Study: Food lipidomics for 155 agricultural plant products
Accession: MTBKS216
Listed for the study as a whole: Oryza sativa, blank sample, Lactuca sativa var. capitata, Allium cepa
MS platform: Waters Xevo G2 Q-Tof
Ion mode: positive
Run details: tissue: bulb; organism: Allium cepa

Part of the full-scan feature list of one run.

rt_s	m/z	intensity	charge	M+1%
528	714.491	3.2e2	-	-
528	952.832	3.1e2	-	-
529	129.106	5.0e2	-	-
529	241.198	5.0e2	-	-
529	980.883	4.1e2	-	-
529	906.846	3.2e2	-	-
529	171.153	3.8e2	-	-
529	871.723	3.3e2	-	-
529	169.130	3.1e2	-	-
531	914.814	7.2e2	1	60
531	920.839	5.0e2	1	68
531	688.484	5.0e2	-	-
531	966.883	4.1e2	-	-
531	139.125	3.8e2	-	-
531	897.719	8.3e2	-	-
531	946.836	6.3e2	-	-
531	712.462	5.0e2	-	-
531	784.579	4.3e2	-	-
531	207.160	2.4e2	-	-
532	897.731	7.0e2	-	-
532	1006.900	3.0e2	1	100
532	964.856	2.9e2	-	-
533	950.822	4.3e2	-	-
533	934.842	4.1e2	-	-
533	1006.878	3.6e2	-	-
533	947.838	5.4e2	1	59
533	907.753	3.7e2	-	-
533	915.832	2.8e2	-	-
533	427.378	2.5e2	-	-
534	118.086	7.3e2	-	-
534	712.481	2.5e2	-	-
535	923.730	3.5e2	-	-
535	111.095	3.4e2	-	-
536	945.859	6.2e2	-	-
536	167.040	5.3e2	-	-
536	1032.910	4.3e2	1	67
536	944.802	6.0e2	-	-
536	130.051	3.1e2	-	-
537	905.823	7.2e2	1	35
537	974.866	4.5e2	-	-
537	190.963	8.2e2	-	-
537	972.854	4.2e2	-	-
537	118.091	3.4e2	-	-
537	207.163	2.4e2	-	-
538	149.939	6.9e2	-	-
538	1018.880	3.2e2	-	-
538	1032.889	4.6e2	-	-
539	369.355	7.2e2	1	26
539	973.875	5.0e2	-	-
539	908.770	7.8e2	-	-
539	969.862	5.7e2	-	-
539	690.505	5.3e2	-	-
540	907.762	7.3e2	-	-
540	838.765	5.4e2	-	-
540	666.610	5.1e2	-	-
540	891.829	2.7e2	-	-
540	689.495	4.2e2	-	-
540	786.596	3.1e2	-	-
540	130.052	3.1e2	-	-
540	688.493	4.6e2	-	-
540	667.628	3.5e2	-	-
540	395.370	2.6e2	-	-
540	838.798	4.3e2	-	-
540	693.637	3.5e2	-	-
540	198.161	3.3e2	-	-
540	972.874	2.6e2	-	-
541	169.136	3.5e2	-	-
541	241.203	2.5e2	-	-
541	369.349	8.2e2	-	-
541	338.342	3.3e2	-	-
541	758.561	2.6e2	-	-
541	690.522	2.4e2	-	-
542	970.839	6.6e2	-	-
542	714.495	5.0e2	-	-
542	279.162	2.6e2	-	-
542	118.086	4.4e2	-	-
542	190.960	7.8e2	-	-
542	931.850	4.3e2	-	-
542	199.176	3.0e2	-	-
542	866.786	2.6e2	-	-
543	692.629	9.5e2	1	65
543	167.034	6.0e2	-	-
543	129.105	4.2e2	-	-
543	905.809	2.5e2	-	-
543	395.370	3.4e2	-	-
543	113.027	3.0e2	-	-
543	866.824	2.8e2	-	-
543	931.832	3.6e2	-	-
543	734.673	2.9e2	-	-
544	933.772	5.8e2	-	-
544	207.163	2.9e2	-	-
544	279.156	5.0e2	-	-
544	118.090	4.2e2	-	-
544	171.151	4.1e2	-	-
544	891.809	3.7e2	-	-
544	392.280	6.8e2	-	-
544	707.655	3.9e2	-	-
544	111.095	3.2e2	-	-
544	188.961	9.5e2	-	-
544	241.209	5.7e2	-	-
